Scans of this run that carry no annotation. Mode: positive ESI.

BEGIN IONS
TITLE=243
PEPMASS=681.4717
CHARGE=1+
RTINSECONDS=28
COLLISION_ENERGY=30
119.0858 100
END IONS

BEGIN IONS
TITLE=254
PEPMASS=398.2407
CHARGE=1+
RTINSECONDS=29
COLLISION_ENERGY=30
398.2410 100
END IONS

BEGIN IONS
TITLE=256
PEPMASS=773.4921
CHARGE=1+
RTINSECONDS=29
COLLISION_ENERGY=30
398.2410 100
END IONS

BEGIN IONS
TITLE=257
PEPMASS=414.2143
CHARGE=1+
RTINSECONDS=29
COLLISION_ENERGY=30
414.2148 100
END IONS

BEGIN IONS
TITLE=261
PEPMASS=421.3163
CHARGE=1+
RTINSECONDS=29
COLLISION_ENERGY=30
376.2589 100
END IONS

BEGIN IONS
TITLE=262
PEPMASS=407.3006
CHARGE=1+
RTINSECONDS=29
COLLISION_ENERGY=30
376.2589 100
END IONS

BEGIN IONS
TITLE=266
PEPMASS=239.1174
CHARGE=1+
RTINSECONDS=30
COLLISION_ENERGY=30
120.0809 9
239.1176 100
END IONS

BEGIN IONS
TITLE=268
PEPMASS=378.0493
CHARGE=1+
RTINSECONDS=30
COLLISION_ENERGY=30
57.0705 18
210.1319 15
211.1342 9
293.2047 12
294.1888 33
294.2077 26
295.1917 71
302.1859 14
303.1891 40
304.1921 100
360.2546 35
END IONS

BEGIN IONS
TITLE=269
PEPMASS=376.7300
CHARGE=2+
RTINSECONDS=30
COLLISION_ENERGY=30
57.0705 17
209.1281 24
292.2015 31
293.1854 87
302.1858 100
358.2483 35
END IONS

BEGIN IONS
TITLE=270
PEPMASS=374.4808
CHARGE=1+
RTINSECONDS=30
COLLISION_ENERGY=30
57.0705 28
238.0975 23
290.1863 25
312.3254 100
END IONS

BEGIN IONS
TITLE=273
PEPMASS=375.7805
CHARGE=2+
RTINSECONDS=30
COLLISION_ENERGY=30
209.1280 26
292.2015 28
293.1854 99
302.1857 100
358.2480 41
394.2688 14
END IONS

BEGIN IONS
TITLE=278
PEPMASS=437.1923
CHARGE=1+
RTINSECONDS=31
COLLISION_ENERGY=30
303.1197 2
437.1928 100
END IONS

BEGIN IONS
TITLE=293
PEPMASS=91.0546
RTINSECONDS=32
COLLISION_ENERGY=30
65.0392 14
91.0547 100
END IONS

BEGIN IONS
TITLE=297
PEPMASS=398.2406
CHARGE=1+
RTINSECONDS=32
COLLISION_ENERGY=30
119.0856 1
398.2409 100
END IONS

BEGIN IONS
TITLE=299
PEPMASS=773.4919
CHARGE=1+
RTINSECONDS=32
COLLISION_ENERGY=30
398.2409 100
END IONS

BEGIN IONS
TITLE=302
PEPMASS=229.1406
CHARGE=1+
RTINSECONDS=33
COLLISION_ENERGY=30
229.1408 100
END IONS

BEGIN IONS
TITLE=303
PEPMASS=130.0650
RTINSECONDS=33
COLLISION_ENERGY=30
103.0545 1
130.0651 100
END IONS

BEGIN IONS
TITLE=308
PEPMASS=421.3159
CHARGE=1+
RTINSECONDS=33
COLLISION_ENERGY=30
376.2588 100
END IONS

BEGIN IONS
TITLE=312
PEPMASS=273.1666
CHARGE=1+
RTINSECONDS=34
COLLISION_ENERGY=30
273.1668 100
END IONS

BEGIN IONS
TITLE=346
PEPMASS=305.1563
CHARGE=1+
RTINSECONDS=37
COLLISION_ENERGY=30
305.1566 100
305.2864 1
305.3028 2
END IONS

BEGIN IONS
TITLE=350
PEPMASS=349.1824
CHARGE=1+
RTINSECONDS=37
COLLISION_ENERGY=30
349.1827 100
END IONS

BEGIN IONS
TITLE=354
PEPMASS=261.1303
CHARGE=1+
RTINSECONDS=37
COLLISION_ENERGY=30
261.1305 100
END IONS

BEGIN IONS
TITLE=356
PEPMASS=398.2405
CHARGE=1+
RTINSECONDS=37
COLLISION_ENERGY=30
398.2408 100
END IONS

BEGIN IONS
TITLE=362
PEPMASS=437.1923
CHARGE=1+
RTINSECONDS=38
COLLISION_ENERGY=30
303.1197 2
437.1928 100
END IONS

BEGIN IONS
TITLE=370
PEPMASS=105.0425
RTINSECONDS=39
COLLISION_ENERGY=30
79.0547 28
100.8728 14
101.0613 13
103.0545 26
105.0451 100
END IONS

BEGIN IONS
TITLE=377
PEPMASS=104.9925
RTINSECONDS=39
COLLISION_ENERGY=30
79.0547 100
86.9644 45
90.9481 47
103.0547 68
END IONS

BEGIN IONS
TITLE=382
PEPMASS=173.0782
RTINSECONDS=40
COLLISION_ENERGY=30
145.1011 1
173.0783 100
END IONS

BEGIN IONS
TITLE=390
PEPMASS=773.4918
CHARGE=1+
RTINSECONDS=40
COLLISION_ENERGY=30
398.2408 100
END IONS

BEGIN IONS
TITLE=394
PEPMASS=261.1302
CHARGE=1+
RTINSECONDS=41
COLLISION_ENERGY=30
261.1306 100
END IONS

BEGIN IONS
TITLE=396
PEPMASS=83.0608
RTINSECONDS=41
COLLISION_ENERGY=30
55.0549 2
56.0501 3
83.0609 100
END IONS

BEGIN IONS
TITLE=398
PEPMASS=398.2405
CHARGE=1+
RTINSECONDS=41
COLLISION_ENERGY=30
398.2410 100
END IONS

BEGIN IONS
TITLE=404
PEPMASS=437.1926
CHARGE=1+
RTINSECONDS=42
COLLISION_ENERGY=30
303.1198 2
437.1932 100
END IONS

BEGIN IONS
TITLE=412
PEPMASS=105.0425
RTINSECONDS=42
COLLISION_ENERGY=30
54.0796 8
78.0342 10
79.0548 18
103.0544 15
105.0450 100
END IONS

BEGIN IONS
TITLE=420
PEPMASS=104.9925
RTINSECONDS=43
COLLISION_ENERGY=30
59.9074 25
78.0343 34
79.0547 100
103.0545 69
END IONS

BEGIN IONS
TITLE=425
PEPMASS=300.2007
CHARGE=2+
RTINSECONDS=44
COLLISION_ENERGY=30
89.0602 100
102.0917 15
123.1169 10
130.0862 7
133.0859 81
136.0617 49
177.1119 22
193.1383 18
195.1224 5
202.1071 6
216.1228 9
239.1484 5
282.2786 10
283.1747 26
302.1957 5
END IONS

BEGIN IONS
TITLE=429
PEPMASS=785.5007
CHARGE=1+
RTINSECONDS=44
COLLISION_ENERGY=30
123.0554 100
439.2025 16
495.2654 90
551.3279 37
607.3901 6
END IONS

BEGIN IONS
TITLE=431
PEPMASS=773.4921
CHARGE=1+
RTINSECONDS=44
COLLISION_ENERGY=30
398.2409 100
END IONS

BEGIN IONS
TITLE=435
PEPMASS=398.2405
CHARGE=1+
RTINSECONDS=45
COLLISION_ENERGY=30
398.2409 100
END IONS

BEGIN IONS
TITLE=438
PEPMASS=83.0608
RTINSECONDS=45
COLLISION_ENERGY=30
55.0549 1
56.0501 3
83.0609 100
END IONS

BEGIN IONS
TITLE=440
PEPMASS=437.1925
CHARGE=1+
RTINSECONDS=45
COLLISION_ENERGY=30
303.1196 2
437.1930 100
END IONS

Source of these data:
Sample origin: Mus musculus
Acquired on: Thermo Q Exactive HF-X Orbitrap
This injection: material: Liver; extract: acetonitrile/methanol/water 4/4/2; treatment: fed (control); genotype: wild type; method: HILIC positive mode; chromatography: HILIC; Merck ZIC-HILIC (2.1x100 mm, 3.5 μm)
Study: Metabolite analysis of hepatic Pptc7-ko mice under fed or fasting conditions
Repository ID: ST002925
